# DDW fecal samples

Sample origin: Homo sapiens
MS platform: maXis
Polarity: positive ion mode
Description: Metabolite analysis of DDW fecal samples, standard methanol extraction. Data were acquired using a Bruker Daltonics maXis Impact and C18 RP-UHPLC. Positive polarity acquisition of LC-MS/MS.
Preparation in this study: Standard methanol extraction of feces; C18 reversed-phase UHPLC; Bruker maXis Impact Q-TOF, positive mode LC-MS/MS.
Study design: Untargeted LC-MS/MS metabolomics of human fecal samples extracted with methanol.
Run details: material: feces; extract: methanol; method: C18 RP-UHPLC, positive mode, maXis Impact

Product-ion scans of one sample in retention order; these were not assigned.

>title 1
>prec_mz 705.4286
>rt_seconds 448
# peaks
(705.4282,999);(703.4227,49);(702.4210,57);(603.8423,26)
(380.2636,26);(366.1411,52);(365.1383,147);(261.1149,35)
(184.0752,33);(146.0939,36)
$$$$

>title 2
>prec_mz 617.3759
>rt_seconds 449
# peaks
(617.3756,235);(558.0207,79);(540.0102,261);(477.9924,89)
(475.9978,59);(455.9893,41);(415.9774,29);(413.9806,54)
(393.9750,56);(351.9641,23);(321.2297,26);(320.2303,173)
(319.2271,999)
$$$$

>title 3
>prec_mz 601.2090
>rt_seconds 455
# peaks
(601.2106,999);(381.1000,117);(319.2256,108);(233.0794,100)
(133.0891,84)
$$$$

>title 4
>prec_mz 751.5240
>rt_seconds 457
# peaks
(751.5242,999);(749.5082,142);(456.2875,36);(455.3279,79)
(455.2810,124);(453.3022,56);(453.2583,23);(407.2374,22)
(335.1864,25);(323.2584,74);(320.2308,34);(319.2274,60)
$$$$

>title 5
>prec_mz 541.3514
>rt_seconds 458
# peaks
(541.3490,999);(539.3453,163);(538.3387,101);(357.2335,54)
(339.2253,63);(89.0626,75)
$$$$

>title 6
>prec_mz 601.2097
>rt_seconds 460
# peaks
(601.2091,999);(599.3315,6);(481.1807,9);(480.1741,44)
(479.1710,156);(421.1276,9);(409.1205,6);(383.1005,13)
(382.1027,41);(381.0995,149);(319.2248,9);(283.2686,15)
(265.2544,11);(261.1047,7);(247.2423,5);(234.0801,20)
(233.0801,125);(185.1613,5);(171.0429,10);(166.0902,5)
(163.0760,9);(157.0285,6);(149.1328,5);(149.0587,8)
(133.0933,5);(121.1032,5);(105.0351,10)
$$$$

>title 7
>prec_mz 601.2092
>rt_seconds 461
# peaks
(601.2093,999);(481.1834,8);(480.1764,44);(479.1734,167)
(382.1002,72);(381.0969,299);(283.2645,6);(261.1102,13)
(234.0840,37);(233.0800,261);(163.0760,14);(149.0621,7)
$$$$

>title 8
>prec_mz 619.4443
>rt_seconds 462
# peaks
(619.4439,999);(617.4254,31);(602.0291,9);(559.0209,10)
(558.0213,153);(541.0150,40);(540.0099,385);(520.0024,11)
(496.0064,12);(494.0078,9);(478.9852,16);(477.9921,152)
(475.9952,92);(457.9861,24);(455.9905,64);(416.9601,13)
(415.9750,47);(413.9804,54);(411.9911,13);(395.9691,14)
(393.9737,74);(391.9784,12);(373.9649,14);(353.9591,18)
(351.9622,28);(349.9673,11);(333.9530,10);(331.9557,38)
(321.2428,43);(319.2246,12);(309.9583,10);(290.9315,11)
(289.9447,25);(287.9506,11);(269.9391,15);(125.9936,12)
$$$$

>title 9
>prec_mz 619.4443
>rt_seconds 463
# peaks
(619.4440,999);(617.4304,11);(602.0261,9);(558.0189,104)
(541.0122,25);(540.0099,298);(496.0091,7);(478.9948,8)
(477.9928,110);(475.9965,50);(457.9878,14);(455.9897,55)
(433.9845,7);(416.9600,9);(415.9746,39);(413.9787,46)
(411.9805,9);(395.9720,10);(393.9730,51);(373.9696,10)
(353.9553,11);(352.9461,7);(351.9631,21);(349.9709,8)
(333.9518,10);(331.9554,27);(322.2478,9);(321.2416,43)
(319.2233,9);(311.9503,8);(291.9388,11);(290.9310,10)
(289.9460,20);(287.9501,10);(269.9383,9);(125.9916,10)
$$$$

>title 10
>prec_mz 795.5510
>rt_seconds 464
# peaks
(795.5509,999);(729.9340,10);(607.5607,13);(606.5536,13)
(538.5274,10);(337.1072,11)
$$$$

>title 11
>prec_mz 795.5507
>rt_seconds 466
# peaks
(795.5508,999);(729.9410,12);(607.5637,12);(606.5641,8)
(538.5200,7);(337.1058,8)
$$$$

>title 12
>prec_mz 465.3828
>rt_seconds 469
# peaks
(463.3054,69);(374.2281,42);(373.2302,308);(356.2204,95)
(355.2187,439);(338.2115,32);(337.2047,93);(333.1865,33)
(321.2427,43);(318.7093,83);(318.2053,120);(296.1937,35)
(205.1231,38);(179.1084,33);(177.1128,68);(166.0951,146)
(165.0927,999);(151.0756,44);(141.1282,35);(133.0836,101)
(123.1137,38);(95.0870,35);(89.0622,111);(85.1019,47)
$$$$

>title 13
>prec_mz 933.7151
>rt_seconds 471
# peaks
(929.6392,35);(639.4565,21);(637.4628,95);(636.4661,423)
(635.4622,999);(633.4377,24);(374.2307,55);(373.2304,158)
(356.2234,51);(355.2202,219);(343.2217,60);(337.2079,63)
$$$$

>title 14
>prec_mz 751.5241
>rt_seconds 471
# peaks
(751.5237,999)
$$$$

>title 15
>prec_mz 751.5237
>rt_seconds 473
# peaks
(751.5236,999)
$$$$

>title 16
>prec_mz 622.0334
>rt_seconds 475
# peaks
(622.0334,999);(620.4479,351);(619.4445,829);(558.0197,37)
(540.0102,100);(477.9934,43);(475.9956,24);(455.9913,21)
(393.9732,22);(325.2013,23)
$$$$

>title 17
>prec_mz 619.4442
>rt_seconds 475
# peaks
(619.4442,999);(558.0215,41);(541.0140,9);(540.0104,118)
(477.9948,46);(475.9989,23);(457.9921,6);(455.9905,20)
(415.9745,14);(413.9811,15);(393.9739,23);(351.9612,9)
(331.9572,11);(290.9318,5);(289.9463,7)
$$$$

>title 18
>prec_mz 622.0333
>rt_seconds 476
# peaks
(622.0331,999);(620.4471,243);(619.4430,607);(558.0212,38)
(540.0087,108);(477.9916,40);(475.9984,26);(455.9902,16)
(415.9732,15);(413.9794,14);(393.9729,21);(331.9565,13)
$$$$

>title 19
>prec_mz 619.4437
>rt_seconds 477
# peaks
(619.4434,999);(559.0200,6);(558.0213,71);(541.0151,12)
(540.0103,190);(494.0106,5);(477.9915,74);(475.9963,42)
(457.9889,13);(455.9898,29);(416.9614,6);(415.9767,28)
(413.9796,22);(395.9691,7);(393.9719,35);(353.9583,9)
(351.9629,13);(331.9559,18);(321.2458,7);(289.9446,13)
(248.9829,5);(245.9369,6);(204.9736,5);(125.9932,5)
$$$$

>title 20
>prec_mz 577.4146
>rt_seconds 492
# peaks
(577.4131,51);(575.4156,839);(415.3564,28);(399.3497,55)
(398.3513,328);(397.3483,999);(321.2050,22);(303.1857,158)
(285.1783,49);(145.1027,21)
$$$$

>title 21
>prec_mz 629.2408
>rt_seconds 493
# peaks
(629.2394,999);(627.4341,57);(508.2038,53);(507.2003,212)
(410.1357,95);(409.1293,384);(337.1091,106);(261.1093,454)
$$$$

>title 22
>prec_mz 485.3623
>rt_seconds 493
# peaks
(483.3132,947);(469.3369,999);(175.1472,989);(165.0902,989)
(159.1146,864)
$$$$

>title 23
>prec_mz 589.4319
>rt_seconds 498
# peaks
(589.4327,999);(587.4343,24);(511.2906,38);(410.3545,69)
(409.3519,141)
$$$$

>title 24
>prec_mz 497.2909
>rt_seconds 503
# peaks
(497.2899,999);(495.3451,113);(495.3014,94);(155.0137,76)
$$$$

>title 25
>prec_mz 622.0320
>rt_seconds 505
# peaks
(622.0320,999);(559.0250,7);(558.0200,42);(541.0118,16)
(540.0084,121);(478.9871,7);(477.9912,47);(475.9955,32)
(457.9885,7);(455.9893,17);(415.9733,20);(413.9778,18)
(395.9681,5);(393.9746,22);(373.9668,5);(353.9555,6)
(351.9608,11);(331.9558,13);(329.9594,6);(290.9292,6)
(289.9450,7)
$$$$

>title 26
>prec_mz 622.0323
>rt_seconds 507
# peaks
(622.0319,999);(559.0258,5);(558.0198,40);(541.0125,13)
(540.0089,111);(478.9898,6);(477.9926,42);(475.9972,27)
(457.9871,7);(455.9883,23);(415.9738,17);(413.9770,17)
(393.9730,21);(353.9582,8);(351.9632,10);(331.9538,11)
(309.9534,6);(289.9429,7);(269.9395,5)
$$$$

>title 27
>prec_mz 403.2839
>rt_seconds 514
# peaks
(403.2838,999);(337.2033,18);(312.2977,57);(311.2967,132)
$$$$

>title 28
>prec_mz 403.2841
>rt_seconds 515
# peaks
(403.2844,999);(343.2627,18);(312.3005,76);(311.2968,225)
(123.0817,25)
$$$$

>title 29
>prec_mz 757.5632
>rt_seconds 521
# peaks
(405.2914,34);(404.2870,306);(403.2836,999);(400.2547,47)
(379.2728,32);(378.2725,276);(377.2680,911);(125.0209,32)
$$$$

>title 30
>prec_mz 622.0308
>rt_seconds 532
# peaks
(622.0305,999);(559.0220,6);(558.0186,43);(541.0107,13)
(540.0071,122);(478.9906,6);(477.9906,44);(475.9960,27)
(457.9853,8);(455.9879,25);(415.9736,18);(413.9773,18)
(393.9714,24);(353.9557,6);(351.9617,11);(331.9547,14)
(289.9442,7)
$$$$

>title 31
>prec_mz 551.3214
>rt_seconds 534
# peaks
(551.3198,999);(549.3032,51);(495.2610,87);(477.2532,131)
(451.2748,95);(450.2515,41);(449.2482,104);(378.2278,58)
(331.2141,117);(299.0741,62);(276.1611,105);(258.1474,77)
(170.1511,67)
$$$$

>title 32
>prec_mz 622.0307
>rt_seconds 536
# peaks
(622.0303,999);(559.0219,6);(558.0192,42);(541.0099,12)
(540.0074,114);(478.9916,5);(477.9907,42);(475.9940,27)
(457.9830,6);(455.9890,16);(415.9733,15);(413.9770,17)
(393.9720,18);(353.9569,6);(351.9597,11);(331.9540,13)
(329.9576,5);(289.9438,7)
$$$$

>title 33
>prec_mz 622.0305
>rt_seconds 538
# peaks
(622.0301,999);(559.0202,6);(558.0178,40);(541.0095,16)
(540.0069,118);(477.9901,43);(475.9943,25);(457.9839,7)
(455.9877,24);(415.9737,17);(413.9775,16);(393.9716,25)
(355.1920,5);(353.9558,5);(351.9600,10);(331.9536,13)
(289.9436,10)
$$$$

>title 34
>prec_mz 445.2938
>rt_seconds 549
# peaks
(445.2933,999);(443.3234,79);(386.2755,35);(385.2734,120)
(303.2673,44);(165.0898,97);(149.1315,37);(135.1117,34)
(119.0869,47);(107.0854,37)
$$$$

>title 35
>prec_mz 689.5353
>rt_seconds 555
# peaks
(687.4962,147);(553.5426,57);(552.5373,212);(550.5018,47)
(549.4888,155);(358.2832,195);(357.2785,641);(356.2696,69)
(355.2649,157);(340.2726,60);(339.2647,95);(337.2553,67)
(337.1023,107);(311.2778,41);(309.2621,97);(298.2426,49)
(297.2411,93);(280.2348,185);(279.2326,999);(261.2176,69)
(261.1865,74);(251.2412,49);(247.1691,92);(223.1652,49)
(215.1788,65);(195.1347,62);(175.1508,52);(165.1284,54)
(163.1446,61);(147.1142,114);(137.1298,55);(133.0990,45)
(123.1166,45);(121.0987,60);(113.0969,56);(95.0873,63)
$$$$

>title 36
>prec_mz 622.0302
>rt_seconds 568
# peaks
(622.0302,999);(559.0193,5);(558.0180,44);(541.0086,13)
(540.0068,114);(478.9888,6);(477.9892,46);(475.9943,30)
(457.9840,8);(455.9886,22);(415.9725,16);(413.9768,15)
(395.9666,6);(393.9714,25);(351.9601,11);(331.9542,12)
(289.9434,8)
$$$$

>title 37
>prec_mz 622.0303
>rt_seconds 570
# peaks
(622.0300,999);(559.0214,6);(558.0182,42);(541.0115,14)
(540.0078,109);(478.9899,5);(477.9906,48);(475.9958,26)
(457.9824,7);(455.9883,19);(415.9728,17);(413.9789,20)
(393.9729,25);(351.9580,9);(331.9536,16);(289.9461,6)
(126.0670,16);(125.0799,10);(124.0868,27)
$$$$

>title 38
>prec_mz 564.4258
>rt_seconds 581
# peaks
(564.4248,999);(562.4033,43);(561.3962,107);(407.3388,25)
(406.3375,225);(405.3353,826);(392.2791,28);(319.3026,18)
(307.1885,27);(282.2798,39);(223.1330,28);(197.1315,20)
(183.0826,49);(182.0792,300);(173.1321,39);(159.1161,18)
(157.0991,31);(145.1021,31);(133.1032,17);(119.0829,23)
(109.1007,32)
$$$$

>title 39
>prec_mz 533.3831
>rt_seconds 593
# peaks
(533.3790,999);(531.3640,83);(444.3707,71);(363.3005,40)
(282.2804,50);(267.2143,95);(257.2140,70);(255.2130,49)
(253.1955,39);(241.1948,45);(229.1797,45);(203.1876,42)
(201.1633,54);(189.1620,53);(185.1320,104);(177.1633,70)
(175.1464,46);(171.1166,82);(161.1364,63);(157.1017,53)
(156.0924,40);(147.1162,54);(143.0874,48);(121.1017,45)
(119.0880,43);(107.0854,55);(105.0708,75);(95.0875,41)
$$$$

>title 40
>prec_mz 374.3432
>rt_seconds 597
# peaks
(374.3427,999);(159.1184,53);(113.0816,52);(112.0749,167)
$$$$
